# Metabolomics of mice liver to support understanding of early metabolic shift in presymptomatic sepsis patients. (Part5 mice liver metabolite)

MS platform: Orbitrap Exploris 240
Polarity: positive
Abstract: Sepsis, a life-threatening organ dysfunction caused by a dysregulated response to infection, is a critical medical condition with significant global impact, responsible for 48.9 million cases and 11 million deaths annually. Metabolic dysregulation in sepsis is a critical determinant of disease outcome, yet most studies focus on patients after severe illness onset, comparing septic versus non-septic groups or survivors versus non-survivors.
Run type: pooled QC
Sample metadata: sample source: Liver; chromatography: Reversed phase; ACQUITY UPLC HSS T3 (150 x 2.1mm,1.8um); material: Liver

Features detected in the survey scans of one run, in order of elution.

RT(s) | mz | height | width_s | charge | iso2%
305 | 627.175 | 9.0e5 | 3 | 1 | 19
305 | 345.225 | 3.3e5 | 3 | - | -
305 | 430.223 | 2.5e5 | 3 | 2 | -
305 | 199.144 | 2.1e5 | 3 | - | -
305 | 479.256 | 1.8e5 | 2 | - | -
305 | 307.122 | 1.4e5 | 3 | - | -
305 | 681.094 | 1.2e5 | 2 | - | -
305 | 466.236 | 1.2e5 | 2 | - | -
306 | 222.079 | 1.0e6 | 3 | - | -
306 | 245.100 | 4.3e5 | 22 | 1 | -
306 | 269.113 | 3.3e5 | 3 | - | -
306 | 359.265 | 3.1e5 | 3 | - | -
306 | 205.053 | 3.0e5 | 2 | - | -
307 | 411.235 | 1.1e6 | 3 | 1 | -
307 | 284.099 | 6.3e5 | 3 | - | -
307 | 152.057 | 5.4e5 | 3 | - | -
307 | 199.180 | 2.7e5 | 10 | 1 | -
307 | 306.081 | 1.7e5 | 2 | - | -
307 | 189.123 | 1.2e6 | 3 | - | -
307 | 326.182 | 8.3e5 | 3 | 1 | -
307 | 331.198 | 3.9e5 | 3 | - | -
307 | 490.599 | 3.4e5 | 3 | 3 | -
307 | 284.124 | 2.5e5 | 2 | - | -
307 | 332.182 | 2.3e5 | 2 | - | -
307 | 302.135 | 2.1e5 | 3 | - | -
307 | 331.234 | 1.9e5 | 3 | - | -
307 | 342.127 | 1.7e5 | 2 | - | -
307 | 290.171 | 1.2e5 | 4 | - | -
308 | 508.288 | 1.3e6 | 3 | 1 | -
308 | 401.214 | 4.7e5 | 3 | 1 | -
308 | 254.647 | 2.9e5 | 3 | - | -
308 | 430.230 | 2.6e5 | 2 | - | -
308 | 225.121 | 2.3e5 | 3 | - | -
308 | 144.066 | 2.3e5 | 3 | - | -
308 | 207.080 | 1.5e5 | 3 | - | -
309 | 221.642 | 7.0e5 | 3 | - | -
309 | 89.060 | 6.7e5 | 10 | 1 | -
309 | 280.129 | 5.0e5 | 3 | - | -
309 | 246.145 | 4.5e5 | 3 | - | -
309 | 332.170 | 2.3e5 | 3 | - | -
309 | 363.170 | 2.3e5 | 3 | - | -
309 | 347.229 | 2.0e5 | 3 | - | -
309 | 173.078 | 1.9e5 | 3 | - | -
309 | 409.219 | 1.8e5 | 3 | - | -
309 | 239.103 | 1.5e5 | 3 | - | -
309 | 320.170 | 1.5e5 | 3 | - | -
309 | 496.927 | 1.5e5 | 5 | 3 | -
309 | 442.277 | 1.5e5 | 3 | - | -
309 | 348.071 | 1.4e5 | 3 | - | -
309 | 133.086 | 1.3e5 | 5 | - | -
309 | 296.124 | 2.7e5 | 3 | 1 | -
309 | 346.091 | 2.6e5 | 3 | - | -
309 | 241.118 | 2.5e5 | 3 | - | -
309 | 317.218 | 2.1e5 | 3 | - | -
309 | 258.145 | 1.8e5 | 3 | - | -
309 | 588.310 | 1.7e5 | 3 | - | -
310 | 330.201 | 2.6e5 | 2 | - | -
310 | 265.182 | 1.9e5 | 3 | - | -
310 | 318.166 | 1.8e5 | 3 | - | -
310 | 381.213 | 1.3e5 | 3 | - | -
311 | 292.169 | 5.9e5 | 3 | - | -
311 | 90.055 | 4.0e5 | 3 | - | -
311 | 291.049 | 2.5e5 | 3 | - | -
311 | 293.113 | 2.4e5 | 2 | 1 | -
311 | 114.055 | 2.3e5 | 3 | - | -
311 | 215.660 | 1.7e5 | 4 | - | -
311 | 159.028 | 1.6e5 | 3 | - | -
311 | 371.685 | 1.4e5 | 2 | - | -
311 | 275.075 | 1.0e6 | 3 | 1 | -
311 | 253.118 | 7.8e5 | 3 | 1 | -
311 | 166.050 | 6.0e5 | 3 | - | -
311 | 243.183 | 5.0e5 | 3 | - | -
311 | 499.288 | 4.9e5 | 3 | 1 | -
311 | 595.783 | 4.1e5 | 3 | 2 | -
311 | 271.092 | 3.2e5 | 3 | - | -
311 | 236.128 | 2.8e5 | 9 | 1 | -
311 | 485.359 | 2.2e5 | 2 | - | -
311 | 345.213 | 1.7e5 | 3 | - | -
311 | 430.277 | 1.5e5 | 3 | - | -
311 | 253.093 | 1.3e5 | 3 | - | -
312 | 400.201 | 9.3e5 | 3 | 2 | -
312 | 334.690 | 3.7e5 | 3 | 2 | -
312 | 99.044 | 3.1e5 | 3 | - | -
312 | 387.271 | 2.6e5 | 3 | - | -
312 | 308.159 | 1.3e5 | 3 | - | -
313 | 535.218 | 4.5e5 | 3 | - | -
313 | 388.219 | 2.6e5 | 3 | - | -
313 | 452.617 | 2.2e5 | 3 | 3 | -
313 | 301.703 | 1.7e5 | 3 | - | -
313 | 539.941 | 1.4e5 | 5 | 3 | -
313 | 208.133 | 1.2e6 | 5 | 1 | -
313 | 556.309 | 1.1e6 | 3 | 1 | -
313 | 392.264 | 4.5e5 | 3 | 2 | -
313 | 244.191 | 3.9e5 | 3 | - | -
313 | 292.129 | 2.0e5 | 3 | - | -
313 | 644.300 | 1.7e5 | 3 | - | -
313 | 411.690 | 1.5e5 | 3 | - | -
314 | 331.234 | 2.7e5 | 3 | - | -
315 | 72.081 | 1.1e6 | 3 | - | -
315 | 823.922 | 9.1e5 | 3 | 2 | -
315 | 117.959 | 8.2e5 | 88 | - | -
315 | 211.105 | 6.9e5 | 3 | - | -
315 | 567.590 | 2.8e5 | 3 | 3 | -
315 | 272.190 | 2.3e5 | 3 | 2 | -
315 | 510.770 | 2.2e5 | 3 | 2 | -
315 | 556.944 | 2.0e5 | 3 | 3 | -
315 | 544.320 | 1.6e5 | 3 | - | -
315 | 152.057 | 6.6e5 | 3 | - | -
315 | 283.129 | 3.1e5 | 3 | - | -
315 | 239.648 | 2.5e5 | 3 | - | -
315 | 288.144 | 2.1e5 | 3 | - | -
315 | 548.804 | 1.6e5 | 3 | 2 | -
315 | 268.104 | 1.5e5 | 3 | - | -
315 | 447.242 | 1.3e5 | 3 | 2 | -
316 | 219.134 | 1.2e6 | 3 | 1 | -
316 | 260.161 | 5.9e5 | 3 | - | -
316 | 432.257 | 2.9e5 | 3 | - | -
316 | 282.142 | 2.5e5 | 2 | - | -
316 | 415.719 | 2.1e5 | 3 | - | -
316 | 171.113 | 2.1e5 | 3 | - | -
316 | 553.298 | 2.0e5 | 3 | - | -
316 | 120.066 | 1.6e5 | 3 | - | -
316 | 241.116 | 1.5e5 | 3 | - | -
316 | 357.213 | 1.2e5 | 3 | - | -
317 | 165.031 | 2.6e5 | 8 | - | -
317 | 283.176 | 2.1e5 | 3 | - | -
317 | 551.312 | 2.1e5 | 3 | 2 | -
317 | 462.220 | 1.4e5 | 3 | - | -
317 | 540.179 | 1.2e5 | 2 | - | -
318 | 260.197 | 5.1e5 | 3 | - | -
318 | 867.438 | 3.6e5 | 3 | 2 | -
318 | 413.138 | 3.0e5 | 3 | - | -
318 | 333.192 | 2.4e5 | 3 | - | -
318 | 431.225 | 1.9e5 | 3 | - | -
318 | 596.934 | 1.4e5 | 2 | - | -
318 | 346.197 | 4.3e5 | 3 | - | -
318 | 392.203 | 4.3e5 | 3 | 3 | -
318 | 387.271 | 2.5e5 | 3 | - | -
318 | 229.663 | 1.9e5 | 5 | 2 | -
318 | 120.081 | 1.9e5 | 3 | - | -
318 | 544.345 | 1.6e5 | 3 | - | -
318 | 557.968 | 1.4e5 | 3 | - | -
319 | 245.150 | 6.4e5 | 3 | - | -
319 | 320.175 | 5.8e5 | 3 | - | -
319 | 132.102 | 5.6e5 | 3 | - | -
319 | 488.283 | 4.4e5 | 3 | 1 | -
319 | 533.235 | 3.3e5 | 3 | - | -
319 | 239.137 | 3.1e5 | 3 | - | -
320 | 118.086 | 1.0e6 | 118 | - | -
320 | 192.138 | 8.9e5 | 5 | 1 | -
320 | 69.045 | 4.7e5 | 36 | - | -
320 | 402.246 | 4.6e5 | 3 | 1 | -
320 | 302.196 | 3.4e5 | 3 | - | -
320 | 277.164 | 2.2e5 | 3 | - | -
320 | 554.289 | 1.6e5 | 3 | 3 | -
320 | 262.165 | 1.5e5 | 3 | - | -
320 | 323.039 | 1.1e6 | 3 | 1 | -
320 | 591.141 | 1.0e6 | 3 | - | -
320 | 133.050 | 6.9e5 | 3 | - | -
320 | 193.131 | 6.0e5 | 3 | - | -
320 | 480.282 | 4.3e5 | 3 | 1 | -
320 | 136.014 | 3.4e5 | 3 | - | -
320 | 154.025 | 3.3e5 | 3 | - | -
320 | 385.256 | 3.0e5 | 3 | - | -
320 | 430.277 | 2.5e5 | 3 | - | -
320 | 468.253 | 2.1e5 | 3 | - | -
320 | 385.008 | 2.0e5 | 3 | - | -
320 | 154.038 | 1.9e5 | 3 | - | -
320 | 115.039 | 1.8e5 | 3 | - | -
320 | 329.120 | 1.7e5 | 2 | - | -
320 | 408.224 | 1.5e5 | 3 | - | -
320 | 348.177 | 1.3e5 | 4 | - | -
321 | 363.753 | 9.3e5 | 3 | 2 | -
321 | 297.108 | 4.5e5 | 3 | - | -
321 | 637.354 | 2.8e5 | 3 | 2 | -
321 | 311.124 | 2.5e5 | 3 | - | -
321 | 300.701 | 2.1e5 | 3 | - | -
321 | 346.091 | 2.1e5 | 3 | - | -
321 | 293.113 | 2.0e5 | 3 | - | -
321 | 425.238 | 2.0e5 | 3 | - | -
321 | 292.133 | 1.4e5 | 3 | - | -
321 | 316.126 | 1.2e5 | 3 | - | -
321 | 445.195 | 1.2e5 | 3 | - | -
322 | 279.134 | 6.0e5 | 3 | - | -
322 | 201.123 | 5.2e5 | 3 | - | -
322 | 235.658 | 4.3e5 | 3 | 2 | -
322 | 723.415 | 1.8e5 | 3 | - | -
322 | 432.224 | 1.6e5 | 5 | - | -
322 | 441.251 | 1.1e6 | 3 | 2 | -
322 | 352.198 | 9.9e5 | 3 | 1 | -
322 | 373.219 | 5.2e5 | 3 | - | -
322 | 276.181 | 4.9e5 | 3 | - | -
322 | 250.144 | 2.9e5 | 7 | 1 | -
322 | 389.170 | 2.2e5 | 3 | - | -
322 | 416.262 | 2.1e5 | 3 | - | -
322 | 421.193 | 1.6e5 | 3 | - | -
322 | 239.132 | 1.3e5 | 2 | - | -
323 | 332.170 | 7.6e5 | 3 | 1 | -
323 | 303.145 | 7.0e5 | 3 | 1 | -
323 | 596.304 | 3.1e5 | 3 | 1 | -
323 | 298.656 | 3.0e5 | 3 | 2 | -
323 | 136.062 | 2.2e5 | 3 | - | -
323 | 591.655 | 2.2e5 | 3 | 3 | -
323 | 368.549 | 1.4e5 | 3 | - | -
323 | 354.214 | 1.4e5 | 3 | - | -
324 | 294.181 | 1.1e6 | 3 | 1 | -
324 | 509.272 | 4.7e5 | 3 | 1 | 21
324 | 230.139 | 2.7e5 | 3 | - | -
324 | 403.220 | 2.6e5 | 3 | 2 | -
324 | 150.055 | 2.2e5 | 3 | - | -
324 | 590.856 | 1.2e5 | 3 | 2 | -
324 | 461.737 | 1.2e5 | 3 | - | -
324 | 359.265 | 2.3e5 | 3 | - | -
324 | 276.108 | 1.7e5 | 9 | - | -
324 | 380.149 | 1.2e5 | 3 | - | -
324 | 459.252 | 1.2e5 | 4 | 2 | -
325 | 485.359 | 9.8e5 | 3 | 1 | -
325 | 411.745 | 4.0e5 | 3 | 2 | -
325 | 407.228 | 1.5e5 | 5 | 1 | -
326 | 76.039 | 5.2e5 | 3 | - | -
326 | 146.081 | 4.2e5 | 3 | - | -
326 | 144.066 | 4.0e5 | 3 | - | -
326 | 278.117 | 2.6e5 | 3 | - | -
326 | 282.142 | 1.5e5 | 2 | - | -
326 | 494.746 | 6.1e5 | 5 | 2 | -
326 | 235.111 | 5.2e5 | 3 | - | -
326 | 167.082 | 3.1e5 | 3 | - | -
326 | 298.115 | 2.2e5 | 3 | - | -
327 | 318.202 | 1.3e6 | 3 | 1 | -
327 | 147.047 | 1.1e6 | 3 | - | -
327 | 104.053 | 9.8e5 | 3 | - | -
327 | 430.225 | 7.5e5 | 4 | 2 | -
327 | 252.109 | 7.0e5 | 4 | 1 | -
327 | 268.669 | 5.5e5 | 3 | 2 | -
327 | 199.144 | 2.8e5 | 3 | - | -
327 | 241.118 | 2.5e5 | 3 | - | -
327 | 116.071 | 2.4e5 | 35 | - | -
327 | 443.280 | 2.2e5 | 3 | - | -
328 | 288.203 | 9.3e5 | 3 | - | -
328 | 281.113 | 6.0e5 | 3 | 1 | -
328 | 465.293 | 4.8e5 | 3 | 2 | -
328 | 365.720 | 1.8e5 | 3 | - | -
328 | 144.138 | 1.3e5 | 3 | - | -
328 | 451.237 | 4.8e5 | 3 | 2 | -
328 | 551.319 | 4.3e5 | 3 | 1 | -
328 | 361.198 | 3.1e5 | 3 | - | -
328 | 265.195 | 2.6e5 | 3 | - | -
328 | 247.129 | 1.4e5 | 5 | - | -
328 | 386.186 | 1.3e5 | 3 | - | -
329 | 501.253 | 1.2e6 | 3 | 2 | -
329 | 334.504 | 2.6e5 | 3 | - | -
329 | 239.149 | 2.6e5 | 3 | - | -
329 | 489.778 | 2.5e5 | 3 | - | -
329 | 340.198 | 2.3e5 | 4 | - | -
329 | 414.264 | 1.8e5 | 3 | - | -
329 | 326.854 | 1.7e5 | 3 | - | -
329 | 256.176 | 1.6e5 | 3 | - | -
330 | 252.159 | 6.9e5 | 6 | 1 | -
330 | 332.170 | 4.1e5 | 3 | - | -
330 | 120.044 | 2.8e5 | 3 | - | -
330 | 320.174 | 2.1e5 | 2 | - | -
330 | 393.225 | 1.4e5 | 3 | - | -
330 | 370.190 | 1.3e5 | 3 | - | -
330 | 267.098 | 7.5e5 | 3 | - | -
330 | 288.192 | 5.4e5 | 3 | - | -
330 | 219.134 | 4.6e5 | 3 | - | -
330 | 432.224 | 3.5e5 | 3 | - | -
330 | 554.782 | 3.3e5 | 3 | 2 | -
330 | 274.140 | 2.8e5 | 3 | - | -
330 | 304.176 | 2.8e5 | 3 | 1 | -
330 | 133.061 | 2.3e5 | 3 | - | -
330 | 310.140 | 1.8e5 | 3 | - | -
330 | 362.192 | 1.5e5 | 3 | - | -
331 | 157.110 | 1.2e6 | 3 | 1 | 10
331 | 274.061 | 1.0e6 | 3 | 1 | -
331 | 484.756 | 7.3e5 | 3 | 2 | -
331 | 215.139 | 6.2e5 | 8 | - | -
331 | 664.172 | 6.0e5 | 3 | 1 | 21
331 | 401.185 | 5.4e5 | 3 | - | -
331 | 231.134 | 5.1e5 | 3 | - | -
331 | 156.104 | 5.1e5 | 3 | - | -
331 | 137.087 | 4.5e5 | 3 | - | -
331 | 573.306 | 4.5e5 | 3 | - | -
331 | 126.118 | 4.0e5 | 3 | - | -
331 | 175.134 | 3.1e5 | 3 | - | -
331 | 303.166 | 2.8e5 | 3 | - | -
331 | 667.334 | 2.6e5 | 3 | - | -
331 | 138.093 | 2.5e5 | 3 | - | -
331 | 459.256 | 2.4e5 | 3 | - | -
331 | 387.271 | 1.9e5 | 3 | - | -
331 | 543.799 | 1.8e5 | 3 | 2 | -
331 | 325.148 | 1.8e5 | 3 | - | -
331 | 109.092 | 1.8e5 | 3 | - | -
331 | 542.845 | 1.5e5 | 3 | - | -
331 | 446.182 | 1.3e5 | 3 | - | -
332 | 265.079 | 8.0e5 | 3 | - | -
332 | 276.155 | 5.7e5 | 3 | - | -
332 | 502.262 | 5.2e5 | 3 | - | -
332 | 529.832 | 4.4e5 | 3 | 2 | -
332 | 187.108 | 3.0e5 | 3 | - | -
332 | 570.372 | 2.9e5 | 3 | - | -
332 | 172.124 | 1.5e5 | 3 | - | -
332 | 360.214 | 8.4e5 | 3 | 2 | -
332 | 104.053 | 7.9e5 | 3 | - | -
332 | 298.137 | 3.6e5 | 3 | - | -
332 | 544.769 | 2.7e5 | 3 | - | -
332 | 100.076 | 2.2e5 | 26 | - | -
332 | 380.584 | 1.7e5 | 3 | - | -
332 | 385.209 | 1.6e5 | 3 | - | -
332 | 302.160 | 1.3e5 | 2 | - | -
333 | 307.708 | 8.5e5 | 3 | 2 | -
333 | 251.106 | 6.5e5 | 3 | - | -
333 | 667.842 | 3.1e5 | 3 | 2 | -
333 | 171.113 | 3.0e5 | 3 | - | -
333 | 209.102 | 2.7e5 | 5 | - | -
333 | 606.328 | 2.6e5 | 3 | 2 | -
333 | 280.669 | 2.4e5 | 3 | - | -
333 | 389.252 | 2.1e5 | 3 | - | -
333 | 134.081 | 1.9e5 | 5 | - | -
333 | 474.304 | 1.8e5 | 3 | - | -
333 | 268.127 | 1.4e5 | 3 | - | -
334 | 373.281 | 1.3e6 | 3 | 1 | -
334 | 233.150 | 1.2e6 | 3 | - | -
334 | 149.060 | 1.2e6 | 3 | - | -
334 | 266.011 | 7.4e5 | 3 | 1 | 13
334 | 131.049 | 6.4e5 | 3 | - | -
334 | 385.084 | 4.8e5 | 2 | - | -
334 | 421.256 | 3.6e5 | 3 | 1 | -
334 | 103.054 | 3.1e5 | 3 | - | -
334 | 246.145 | 2.7e5 | 3 | - | -
334 | 331.234 | 2.5e5 | 3 | - | -
334 | 157.097 | 1.5e5 | 3 | - | -
334 | 542.275 | 1.5e5 | 3 | 2 | -
334 | 317.182 | 1.5e5 | 3 | - | -
334 | 710.850 | 1.5e5 | 3 | 2 | -
334 | 167.083 | 1.3e5 | 3 | - | -
334 | 369.174 | 7.5e5 | 3 | 1 | -
334 | 485.308 | 6.0e5 | 3 | 1 | -
334 | 349.154 | 5.0e5 | 3 | - | -
334 | 487.257 | 3.4e5 | 4 | 2 | -
334 | 208.133 | 2.3e5 | 5 | - | -
334 | 352.214 | 1.8e5 | 3 | - | -
334 | 304.187 | 1.4e5 | 2 | - | -
334 | 107.049 | 1.3e5 | 3 | - | -
335 | 437.214 | 3.7e5 | 3 | 2 | -
335 | 373.256 | 3.4e5 | 3 | - | -
335 | 271.109 | 2.2e5 | 3 | - | -
335 | 247.111 | 2.0e5 | 18 | - | -
335 | 150.058 | 2.0e5 | 2 | - | -
335 | 361.245 | 1.2e5 | 6 | - | -
336 | 418.753 | 1.1e6 | 3 | 2 | -
336 | 384.772 | 3.2e5 | 3 | 2 | -
336 | 204.087 | 1.2e5 | 3 | - | -
336 | 361.208 | 1.2e5 | 3 | - | -
336 | 643.391 | 6.2e5 | 3 | 2 | -
336 | 429.263 | 4.8e5 | 3 | 3 | -
336 | 508.261 | 2.6e5 | 3 | 2 | -
336 | 300.217 | 2.1e5 | 3 | - | -
336 | 360.167 | 1.8e5 | 3 | - | -
336 | 555.307 | 1.8e5 | 3 | - | -
336 | 542.330 | 1.4e5 | 3 | - | -
337 | 260.160 | 1.2e6 | 3 | 1 | -
337 | 213.160 | 4.9e5 | 3 | - | -
337 | 282.142 | 2.9e5 | 3 | - | -
337 | 310.174 | 2.6e5 | 3 | - | -
337 | 359.104 | 2.5e5 | 3 | - | -
337 | 222.149 | 2.2e5 | 3 | - | -
337 | 416.262 | 2.1e5 | 3 | - | -
337 | 568.297 | 2.1e5 | 3 | 2 | -
337 | 281.107 | 1.2e5 | 3 | - | -
337 | 345.224 | 1.2e5 | 3 | - | -
338 | 570.325 | 1.3e6 | 3 | 1 | -
338 | 485.359 | 1.0e6 | 3 | 1 | -
338 | 476.272 | 9.3e5 | 3 | 1 | -
338 | 203.139 | 7.8e5 | 3 | - | -
338 | 328.094 | 7.0e5 | 3 | - | -
338 | 522.304 | 5.4e5 | 3 | - | -
338 | 311.687 | 4.0e5 | 3 | 2 | -
338 | 338.859 | 3.7e5 | 3 | 3 | -
338 | 357.866 | 3.7e5 | 3 | 3 | -
338 | 283.129 | 3.7e5 | 3 | - | -
338 | 631.792 | 3.1e5 | 3 | 2 | -
338 | 321.099 | 2.8e5 | 3 | - | -
338 | 409.245 | 2.7e5 | 3 | - | -
338 | 261.655 | 2.3e5 | 3 | - | -
338 | 242.150 | 2.2e5 | 3 | - | -
338 | 536.295 | 1.9e5 | 3 | 2 | -
338 | 402.271 | 1.4e5 | 3 | - | -
338 | 264.159 | 1.3e5 | 3 | - | -
338 | 396.214 | 1.3e5 | 3 | - | -
338 | 507.785 | 1.2e5 | 3 | 2 | -
338 | 316.212 | 7.9e5 | 3 | - | -
338 | 376.263 | 5.1e5 | 3 | 2 | -
338 | 290.171 | 3.9e5 | 3 | - | -
338 | 530.264 | 3.3e5 | 5 | 2 | -
338 | 419.779 | 1.8e5 | 2 | - | -
339 | 275.100 | 1.0e6 | 3 | - | -
339 | 136.076 | 5.4e5 | 3 | - | -
339 | 418.266 | 1.9e5 | 3 | - | -
339 | 236.092 | 1.5e5 | 3 | - | -
